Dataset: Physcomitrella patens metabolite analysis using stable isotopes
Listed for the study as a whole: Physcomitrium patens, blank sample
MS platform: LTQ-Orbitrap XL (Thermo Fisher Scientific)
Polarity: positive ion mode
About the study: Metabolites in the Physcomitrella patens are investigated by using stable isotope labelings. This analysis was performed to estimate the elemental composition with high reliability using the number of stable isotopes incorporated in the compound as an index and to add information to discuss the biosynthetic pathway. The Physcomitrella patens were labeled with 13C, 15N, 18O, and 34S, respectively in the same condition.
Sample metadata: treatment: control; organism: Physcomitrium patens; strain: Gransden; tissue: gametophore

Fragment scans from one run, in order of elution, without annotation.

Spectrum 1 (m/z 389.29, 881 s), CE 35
MAJOR (over 33%): [260.20, 330.22]
MODERATE (8 to 33%): [302.27]
MINOR (up to 8%): [210.08]

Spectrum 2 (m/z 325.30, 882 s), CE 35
MAJOR (over 33%): [266.26]
MODERATE (8 to 33%): [210.20, 238.23, 267.37]
MINOR (up to 8%): [211.22]

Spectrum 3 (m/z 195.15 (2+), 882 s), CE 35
MAJOR (over 33%): [107.03, 224.21, 302.21, 330.22]
MODERATE (8 to 33%): [58.03, 59.04, 60.05, 126.11, 232.22, 303.20, 331.31]
MINOR (up to 8%): [72.08, 108.12, 127.12, 136.05, 217.21, 225.15, 234.14, 260.12, 316.25, 318.23, 332.31]

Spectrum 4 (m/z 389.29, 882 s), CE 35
MAJOR (over 33%): [260.22, 330.22]
MODERATE (8 to 33%): [302.27]
MINOR (up to 8%): [210.12]

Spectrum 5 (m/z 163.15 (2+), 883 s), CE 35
MAJOR (over 33%): [58.01, 59.02, 224.22, 252.23, 266.26]
MODERATE (8 to 33%): [60.14, 182.15, 253.33, 267.19]
MINOR (up to 8%): [72.12, 112.37, 133.73, 210.26, 211.12, 225.21, 254.16, 268.29]

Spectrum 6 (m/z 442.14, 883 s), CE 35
MAJOR (over 33%): [177.12, 194.08]
MODERATE (8 to 33%): [388.10, 406.07, 424.08]
MINOR (up to 8%): [236.06, 284.22, 356.10, 389.12]

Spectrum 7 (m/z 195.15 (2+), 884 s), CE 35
MAJOR (over 33%): [107.04, 224.23, 302.18, 330.30]
MODERATE (8 to 33%): [57.99, 59.06, 60.10, 126.17, 232.15, 303.24, 316.20, 331.26]
MINOR (up to 8%): [108.10, 136.13, 165.46, 217.00, 218.23, 225.16, 260.28, 318.30, 329.29, 332.35]

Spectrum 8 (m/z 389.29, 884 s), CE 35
MAJOR (over 33%): [260.19, 330.27]
MODERATE (8 to 33%): [302.29]

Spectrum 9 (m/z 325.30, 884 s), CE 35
MAJOR (over 33%): [266.21]
MODERATE (8 to 33%): [210.15, 238.32]

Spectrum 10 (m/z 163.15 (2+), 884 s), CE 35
MAJOR (over 33%): [57.97, 59.00, 224.21, 252.21]
MODERATE (8 to 33%): [60.06, 182.21, 225.20, 253.30, 266.24, 267.20]
MINOR (up to 8%): [72.10, 133.74, 210.13, 211.23, 254.30, 268.32]

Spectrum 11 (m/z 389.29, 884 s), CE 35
MAJOR (over 33%): [260.22, 330.21, 331.24]
MODERATE (8 to 33%): [261.19, 302.31]
MINOR (up to 8%): [303.29]

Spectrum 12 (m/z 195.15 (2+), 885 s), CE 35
MAJOR (over 33%): [107.01, 224.24, 302.21, 330.24]
MODERATE (8 to 33%): [58.01, 59.05, 60.03, 126.09, 232.26, 303.31, 331.28]
MINOR (up to 8%): [108.03, 136.09, 165.86, 217.21, 225.25, 260.29, 316.29, 317.27, 318.25, 329.19, 332.33]

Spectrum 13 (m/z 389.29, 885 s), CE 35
MAJOR (over 33%): [260.19, 330.27]
MODERATE (8 to 33%): [302.32]

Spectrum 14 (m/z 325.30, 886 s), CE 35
MAJOR (over 33%): [266.24]
MODERATE (8 to 33%): [210.22, 238.31]

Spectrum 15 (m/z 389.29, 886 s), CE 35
MAJOR (over 33%): [260.22, 261.23, 330.28, 331.23]
MODERATE (8 to 33%): [302.30, 303.27]

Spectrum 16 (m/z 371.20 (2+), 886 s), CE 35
MAJOR (over 33%): [195.33]
MINOR (up to 8%): [353.08, 353.90]

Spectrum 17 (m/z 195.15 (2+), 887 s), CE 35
MAJOR (over 33%): [107.13, 224.21, 302.22, 330.29]
MODERATE (8 to 33%): [58.03, 59.03, 60.06, 126.18, 232.16, 303.28, 316.27, 331.26]
MINOR (up to 8%): [108.05, 136.12, 165.20, 217.23, 225.30, 260.10, 318.10, 319.28, 329.44, 332.28]

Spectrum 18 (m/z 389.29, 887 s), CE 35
MAJOR (over 33%): [260.18, 330.26]
MODERATE (8 to 33%): [302.31]

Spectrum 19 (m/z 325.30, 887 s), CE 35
MAJOR (over 33%): [266.19]
MODERATE (8 to 33%): [210.23]
MINOR (up to 8%): [238.24]

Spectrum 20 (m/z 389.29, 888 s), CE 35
MAJOR (over 33%): [260.24, 330.33, 331.26]
MODERATE (8 to 33%): [261.19, 302.27]
MINOR (up to 8%): [303.31]

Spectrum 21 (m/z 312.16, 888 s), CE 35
MAJOR (over 33%): [178.14, 282.24, 294.20]
MODERATE (8 to 33%): [148.13, 160.15]
MINOR (up to 8%): [179.19, 220.23, 264.32, 283.31, 295.18]

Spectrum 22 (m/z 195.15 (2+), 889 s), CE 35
MAJOR (over 33%): [107.02, 224.18, 302.17, 330.30]
MODERATE (8 to 33%): [57.96, 59.04, 60.08, 126.06, 232.29, 303.29, 316.25, 331.31]
MINOR (up to 8%): [108.03, 127.10, 165.47, 217.30, 225.24, 233.25, 260.33, 318.20, 329.40, 332.22]

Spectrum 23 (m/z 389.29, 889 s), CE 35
MAJOR (over 33%): [260.23, 330.27]
MODERATE (8 to 33%): [302.28]

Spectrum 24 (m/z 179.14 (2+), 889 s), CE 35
MAJOR (over 33%): [72.05, 155.25, 286.22]
MODERATE (8 to 33%): [170.66, 270.33, 287.31]
MINOR (up to 8%): [58.08, 59.01, 60.07, 148.20, 149.70, 222.26, 238.32, 269.18, 298.22]

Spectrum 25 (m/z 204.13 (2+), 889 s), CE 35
MAJOR (over 33%): [172.21]
MODERATE (8 to 33%): [174.60, 348.27]
MINOR (up to 8%): [274.28]

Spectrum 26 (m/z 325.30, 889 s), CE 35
MAJOR (over 33%): [266.22]
MODERATE (8 to 33%): [210.19, 238.29]

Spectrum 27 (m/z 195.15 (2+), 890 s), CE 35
MAJOR (over 33%): [107.13, 224.22, 302.24]
MODERATE (8 to 33%): [57.99, 59.09, 60.10, 108.11, 126.14, 232.20, 303.27, 316.28, 318.33, 330.27, 331.32]
MINOR (up to 8%): [72.16, 217.21, 218.28, 225.40, 304.30, 317.24, 329.60, 332.27]

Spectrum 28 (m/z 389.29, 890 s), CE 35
MAJOR (over 33%): [260.23, 330.23]
MODERATE (8 to 33%): [302.28]

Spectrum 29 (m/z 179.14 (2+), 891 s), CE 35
MAJOR (over 33%): [72.05, 155.23, 286.21]
MODERATE (8 to 33%): [170.73, 270.29, 287.27]
MINOR (up to 8%): [58.08, 59.02, 60.06, 149.76, 222.21, 238.12, 298.22]

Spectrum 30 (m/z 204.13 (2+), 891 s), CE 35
MAJOR (over 33%): [172.17]
MODERATE (8 to 33%): [174.62]
MINOR (up to 8%): [274.23, 348.19]

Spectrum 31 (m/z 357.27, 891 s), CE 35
MAJOR (over 33%): [228.17, 298.22]
MODERATE (8 to 33%): [270.26]

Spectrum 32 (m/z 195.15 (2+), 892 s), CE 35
MAJOR (over 33%): [107.05, 224.25, 302.24, 330.24]
MODERATE (8 to 33%): [58.06, 59.04, 60.11, 126.17, 232.17, 303.22, 316.33, 331.20]
MINOR (up to 8%): [72.06, 108.03, 165.51, 217.15, 225.16, 260.20, 304.21, 318.31, 329.49, 332.27]

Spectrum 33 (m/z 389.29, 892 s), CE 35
MAJOR (over 33%): [260.21, 330.22]
MODERATE (8 to 33%): [302.32]

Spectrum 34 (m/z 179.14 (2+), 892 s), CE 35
MAJOR (over 33%): [72.09, 155.13, 286.26]
MODERATE (8 to 33%): [170.70, 270.24, 287.37]
MINOR (up to 8%): [58.16, 59.09, 60.10, 148.16, 149.62, 155.76, 222.28, 238.24, 250.26, 298.28]

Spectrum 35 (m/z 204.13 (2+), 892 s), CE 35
MAJOR (over 33%): [172.12]
MODERATE (8 to 33%): [174.63]
MINOR (up to 8%): [274.17, 348.20]

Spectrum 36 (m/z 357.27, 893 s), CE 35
MAJOR (over 33%): [228.17, 298.17]
MODERATE (8 to 33%): [270.26]

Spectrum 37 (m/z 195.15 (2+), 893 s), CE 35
MAJOR (over 33%): [107.04, 224.18, 302.25, 330.28]
MODERATE (8 to 33%): [58.03, 59.03, 60.12, 126.07, 225.23, 232.20, 303.21, 316.22, 331.32]
MINOR (up to 8%): [72.06, 108.08, 138.04, 165.55, 217.22, 260.27, 318.43, 329.17, 332.32]

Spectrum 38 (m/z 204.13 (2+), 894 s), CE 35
MAJOR (over 33%): [172.13]
MODERATE (8 to 33%): [174.63]
MINOR (up to 8%): [348.30]

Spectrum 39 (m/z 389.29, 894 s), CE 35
MAJOR (over 33%): [260.19, 330.21]
MODERATE (8 to 33%): [302.26]

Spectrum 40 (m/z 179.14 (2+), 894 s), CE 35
MAJOR (over 33%): [72.08, 155.09, 286.23]
MODERATE (8 to 33%): [149.60, 170.71, 270.32, 287.32, 298.22]
MINOR (up to 8%): [58.01, 59.01, 59.94, 155.76, 222.14, 238.30, 269.19]

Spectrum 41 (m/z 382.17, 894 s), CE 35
MAJOR (over 33%): [220.22]

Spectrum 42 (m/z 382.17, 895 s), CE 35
MAJOR (over 33%): [220.12]

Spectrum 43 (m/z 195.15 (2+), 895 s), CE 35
MAJOR (over 33%): [106.97, 224.20, 302.26, 330.27]
MODERATE (8 to 33%): [58.00, 59.05, 60.10, 126.01, 232.17, 303.25, 331.21]
MINOR (up to 8%): [72.10, 107.99, 217.20, 225.30, 260.26, 316.24, 318.26, 332.17]

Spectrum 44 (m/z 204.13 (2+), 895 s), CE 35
MAJOR (over 33%): [172.21]
MODERATE (8 to 33%): [174.59]
MINOR (up to 8%): [348.29]

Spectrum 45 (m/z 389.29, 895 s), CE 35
MAJOR (over 33%): [260.16, 330.21]
MODERATE (8 to 33%): [302.28]

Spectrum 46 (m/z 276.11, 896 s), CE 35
MAJOR (over 33%): [167.99, 186.07]
MODERATE (8 to 33%): [138.06]
MINOR (up to 8%): [126.13, 144.09, 258.03]

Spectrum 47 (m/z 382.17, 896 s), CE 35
MAJOR (over 33%): [220.15]

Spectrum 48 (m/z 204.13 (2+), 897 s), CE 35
MAJOR (over 33%): [172.22]
MODERATE (8 to 33%): [174.61]
MINOR (up to 8%): [348.30]

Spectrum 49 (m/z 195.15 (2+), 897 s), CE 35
MAJOR (over 33%): [107.02, 224.22, 302.25, 330.24]
MODERATE (8 to 33%): [58.03, 59.09, 60.10, 126.09, 225.32, 232.15, 303.25, 316.13, 331.24]
MINOR (up to 8%): [108.13, 161.04, 217.18, 230.18, 260.16, 317.53, 318.30, 332.38]

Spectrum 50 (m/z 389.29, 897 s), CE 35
MAJOR (over 33%): [260.21, 330.25]
MODERATE (8 to 33%): [302.23]

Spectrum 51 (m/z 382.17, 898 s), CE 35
MAJOR (over 33%): [220.25]

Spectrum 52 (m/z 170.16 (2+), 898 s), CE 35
MAJOR (over 33%): [252.22]
MODERATE (8 to 33%): [58.03, 59.01, 60.02, 140.60, 238.25, 253.31, 266.19, 280.32, 281.28]
MINOR (up to 8%): [112.72, 182.15, 210.19, 282.19]

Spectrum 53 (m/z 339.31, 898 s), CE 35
MAJOR (over 33%): [210.16, 280.26]
MINOR (up to 8%): [252.32]

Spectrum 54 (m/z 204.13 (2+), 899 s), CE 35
MAJOR (over 33%): [172.18]
MODERATE (8 to 33%): [174.63]
MINOR (up to 8%): [348.18]

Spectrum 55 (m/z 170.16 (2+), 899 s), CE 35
MAJOR (over 33%): [252.25]
MODERATE (8 to 33%): [58.02, 59.03, 60.02, 140.71, 238.21, 253.32, 280.32]
MINOR (up to 8%): [72.09, 85.93, 112.67, 182.11, 210.24, 266.28, 281.41, 282.39]

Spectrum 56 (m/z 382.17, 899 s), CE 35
MAJOR (over 33%): [220.16]

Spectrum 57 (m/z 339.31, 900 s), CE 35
MAJOR (over 33%): [210.20, 280.22]
MINOR (up to 8%): [252.34]

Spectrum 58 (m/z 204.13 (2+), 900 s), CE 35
MAJOR (over 33%): [172.14, 174.69]
MODERATE (8 to 33%): [348.15]

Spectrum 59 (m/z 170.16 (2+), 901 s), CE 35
MAJOR (over 33%): [252.22, 280.26]
MODERATE (8 to 33%): [58.07, 59.00, 60.10, 140.84, 238.26, 253.26]
MINOR (up to 8%): [112.66, 182.23, 210.23, 225.19, 254.28, 266.19, 267.37, 281.25, 282.37]

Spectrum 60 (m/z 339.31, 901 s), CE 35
MAJOR (over 33%): [210.22, 280.27]
MINOR (up to 8%): [252.28]
